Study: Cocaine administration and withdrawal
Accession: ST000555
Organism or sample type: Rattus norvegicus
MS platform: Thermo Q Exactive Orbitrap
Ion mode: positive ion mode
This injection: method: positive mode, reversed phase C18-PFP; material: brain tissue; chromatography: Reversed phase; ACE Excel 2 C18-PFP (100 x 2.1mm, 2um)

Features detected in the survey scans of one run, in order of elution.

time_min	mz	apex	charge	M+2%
6.12	660.3	2.6e4	-	-
6.12	607.6	4.8e4	-	-
6.12	665.5	4.0e4	-	-
6.12	414.3	2.7e4	-	-
6.12	877.5	2.7e4	-	-
6.12	580.2	2.3e4	-	-
6.12	626.3	2.3e4	-	-
6.13	610.3	7.3e4	-	-
6.13	669.1	3.9e4	-	-
6.13	401.3	3.8e4	-	-
6.13	673.4	3.6e4	-	-
6.13	612.2	3.1e4	-	-
6.13	613.4	2.9e4	-	-
6.13	828.8	2.7e4	-	-
6.13	830.5	2.7e4	1	-
6.13	596.4	2.7e4	-	-
6.13	419.1	2.6e4	-	-
6.13	615.0	2.5e4	-	-
6.13	603.4	2.4e4	-	-
6.13	652.5	2.3e4	-	-
6.13	566.3	2.3e4	-	-
6.13	228.1	2.3e4	-	-
6.13	898.5	2.3e4	-	-
6.13	484.2	2.2e4	-	-
6.13	416.1	2.2e4	-	-
6.13	458.2	2.2e4	-	-
6.13	415.1	2.2e4	-	-
6.14	411.0	9.7e4	-	-
6.14	413.0	5.8e4	-	-
6.14	591.4	5.5e4	-	-
6.14	223.9	4.6e4	-	-
6.14	654.4	4.5e4	1	-
6.14	641.2	3.9e4	-	-
6.14	592.4	3.8e4	-	-
6.14	393.2	3.7e4	-	-
6.14	289.0	3.2e4	-	-
6.14	698.0	3.0e4	-	-
6.14	489.3	2.5e4	-	-
6.14	947.5	2.4e4	-	-
6.14	862.2	2.4e4	-	-
6.14	589.4	2.3e4	-	-
6.14	533.2	2.3e4	-	-
6.14	433.0	2.2e4	-	-
6.14	520.5	2.2e4	-	-
6.14	628.3	2.2e4	-	-
6.14	661.3	2.1e4	-	-
6.15	872.5	5.0e4	1	-
6.15	402.6	4.0e4	-	-
6.15	595.4	3.7e4	-	-
6.15	653.8	3.6e4	-	-
6.15	696.3	2.5e4	-	-
6.15	404.2	2.3e4	-	-
6.15	714.4	2.3e4	-	-
6.15	502.5	2.2e4	-	-
6.15	829.5	3.5e4	-	-
6.15	756.4	3.3e4	-	-
6.15	922.5	2.9e4	-	-
6.15	526.5	2.4e4	-	-
6.15	881.7	2.1e4	1	-
6.16	532.1	5.0e4	-	-
6.17	338.4	7.8e4	1	-
6.17	240.5	2.4e4	-	-
6.18	301.0	3.1e4	-	-
6.18	164.3	4.1e4	-	-
6.18	551.7	2.2e4	-	-
6.19	287.9	3.8e4	-	-
6.19	876.5	3.0e4	-	-
6.19	388.1	2.7e4	-	-
6.19	680.3	2.3e4	-	-
6.20	639.5	6.1e4	-	-
6.20	642.1	5.5e4	1	-
6.20	845.8	4.7e4	-	-
6.20	636.2	4.6e4	1	-
6.20	606.4	4.4e4	-	-
6.20	598.3	3.8e4	-	-
6.20	696.6	2.8e4	-	-
6.20	241.2	2.6e4	-	-
6.20	581.6	2.6e4	-	-
6.20	424.2	2.5e4	-	-
6.20	722.4	2.5e4	-	-
6.20	230.1	2.5e4	-	-
6.20	528.3	2.4e4	-	-
6.20	248.1	2.3e4	-	-
6.20	292.1	2.3e4	-	-
6.20	638.3	2.2e4	-	-
6.21	896.5	7.8e4	-	-
6.21	668.2	6.3e4	-	-
6.21	829.6	3.1e4	-	-
6.21	688.4	2.4e4	-	-
6.21	314.1	8.4e4	-	-
6.21	423.1	5.4e4	-	-
6.21	602.4	4.0e4	-	-
6.21	780.4	3.5e4	1	-
6.21	698.4	3.2e4	-	-
6.21	946.5	2.9e4	-	-
6.21	699.3	2.7e4	-	-
6.21	311.5	2.7e4	-	-
6.21	400.3	2.6e4	-	-
6.21	348.2	2.6e4	-	-
6.21	308.2	2.6e4	-	-
